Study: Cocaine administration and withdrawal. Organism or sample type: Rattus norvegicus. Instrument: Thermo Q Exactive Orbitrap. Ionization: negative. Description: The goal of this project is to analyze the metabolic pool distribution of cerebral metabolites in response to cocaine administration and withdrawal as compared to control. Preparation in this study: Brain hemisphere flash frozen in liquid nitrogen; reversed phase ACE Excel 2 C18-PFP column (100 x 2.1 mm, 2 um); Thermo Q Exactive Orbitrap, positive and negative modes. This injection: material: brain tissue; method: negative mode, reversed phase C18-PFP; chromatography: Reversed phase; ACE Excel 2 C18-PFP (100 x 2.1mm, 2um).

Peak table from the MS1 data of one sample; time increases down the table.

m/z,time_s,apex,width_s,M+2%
387.2,114,8.7e3,2,-
521.3,114,8.4e3,3,-
491.1,114,8.1e3,1,29
560.3,114,7.1e3,2,-
170.2,114,7.1e3,2,-
383.3,114,5.5e3,2,-
249.1,114,3.1e4,2,10
245.1,114,2.3e4,2,15
187.1,114,1.2e4,2,-
379.2,114,9.1e3,2,-
405.3,114,5.9e3,3,-
192.1,114,5.8e3,3,-
904.7,114,5.7e3,3,-
972.1,114,5.4e3,2,-
240.1,115,1.6e4,2,-
360.2,115,1.6e4,2,-
990.2,115,1.1e4,3,-
359.2,115,8.6e3,3,-
571.2,115,5.7e3,4,-
476.3,115,5.3e3,2,-
691.3,115,8.0e3,3,-
298.2,115,8.0e3,2,-
739.1,115,7.8e3,2,-
918.9,115,7.1e3,3,-
467.1,115,6.2e3,4,-
301.2,115,6.0e3,4,-
210.1,115,5.9e3,2,-
228.1,115,5.6e3,2,-
523.3,115,5.6e3,4,-
610.2,115,5.4e3,5,-
524.3,115,5.3e3,5,-
329.0,115,1.7e4,1,-
322.0,115,1.6e4,2,-
683.1,115,1.5e4,2,-
351.2,115,1.1e4,2,-
314.3,115,1.1e4,2,-
516.2,115,9.5e3,3,-
572.2,115,8.3e3,2,-
375.1,115,7.9e3,2,-
328.3,115,7.3e3,2,-
